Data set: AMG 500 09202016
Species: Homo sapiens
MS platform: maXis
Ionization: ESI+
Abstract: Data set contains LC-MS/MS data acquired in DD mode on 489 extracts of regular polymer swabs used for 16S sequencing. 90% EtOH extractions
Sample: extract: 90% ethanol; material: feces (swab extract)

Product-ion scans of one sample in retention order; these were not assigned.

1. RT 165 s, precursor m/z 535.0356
89.0609;197
102.0682;105
133.0868;289
161.0971;76
167.9819;95
177.1152;85
183.9497;215
185.9850;94
188.0735;334
200.9501;71
201.9614;362
233.0026;112
277.9786;100
278.9898;106
301.9818;150
302.9884;999
303.9918;178
304.9915;75
319.9900;215
347.9738;161
348.9763;384
535.0325;932

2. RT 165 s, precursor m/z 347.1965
168.0771;64
182.0830;69
185.1068;80
199.1240;85
202.1195;68
213.1049;99
214.1218;98
217.1328;116
228.1230;163
240.1363;75
241.1315;92
243.1474;223
245.1264;232
246.1330;215
247.1367;81
257.1664;739
258.1686;119
274.1655;123
285.1180;74
301.1559;429
302.1628;268
347.1954;999

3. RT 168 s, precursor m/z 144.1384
88.0753;87
102.0921;145
104.0088;74
122.0206;110
144.1365;999

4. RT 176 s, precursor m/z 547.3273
197.1047;80
210.1147;85
223.1222;150
224.1309;89
225.1386;139
227.1169;74
237.1389;69
239.1554;93
255.1494;60
271.1420;130
272.1521;340
283.1440;68
297.1598;455
298.1665;437
299.1692;136
406.2121;193
420.2249;68
421.2317;173
422.2464;175
423.2537;66
545.3156;343
547.3276;999

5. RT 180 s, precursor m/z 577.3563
505.3368;952
506.3398;171
577.3570;999

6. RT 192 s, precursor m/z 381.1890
95.0709;198
97.0658;226
108.0566;221
121.0637;288
121.1023;189
133.0611;264
171.0819;184
173.0795;207
177.9205;189
182.0769;217
183.0939;198
187.1124;179
225.1302;306
238.8391;273
257.1257;179
321.1696;231
322.1843;179
349.2205;203
364.2260;193
365.2327;203
379.1764;273
381.1925;999

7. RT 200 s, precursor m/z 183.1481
79.0213;120
81.0703;201
99.0484;228
113.9631;228
115.9750;108
131.9588;131
137.0992;154
141.9594;54
156.1093;93
156.1395;999
157.1407;135
159.9689;162
177.9785;131
183.1461;571

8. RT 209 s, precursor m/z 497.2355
119.0869;55
133.1028;47
145.1009;29
175.1466;80
315.1934;33
375.2160;38
377.1930;47
435.2367;166
435.3448;30
436.2398;36
437.2135;126
495.2559;705
497.2352;999

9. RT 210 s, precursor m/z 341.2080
91.0525;185
97.1044;156
115.0555;150
119.0841;411
121.0979;156
128.0602;191
133.1031;165
141.0525;144
147.0796;485
147.1133;267
158.0702;485
159.0781;244
161.1303;359
163.1510;194
171.0812;294
173.1000;150
195.1329;135
227.0503;203
261.1956;167
267.1785;159
339.1789;394
341.2097;999

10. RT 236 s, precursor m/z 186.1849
85.0673;61
85.0986;42
107.0841;48
127.9764;20
149.1271;62
161.9605;40
186.1819;999

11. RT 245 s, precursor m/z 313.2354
75.0470;31
81.0647;18
85.1072;34
87.0261;22
95.0855;34
109.0989;31
148.9702;35
149.1268;46
154.0742;30
155.1061;21
163.0585;34
165.1117;34
183.1347;27
213.1024;22
225.1119;22
254.2489;18
257.2509;27
271.1401;21
311.2034;28
313.2333;999

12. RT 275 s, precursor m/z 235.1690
123.0402;43
179.1041;112
180.1087;34
218.1651;34
235.1676;999
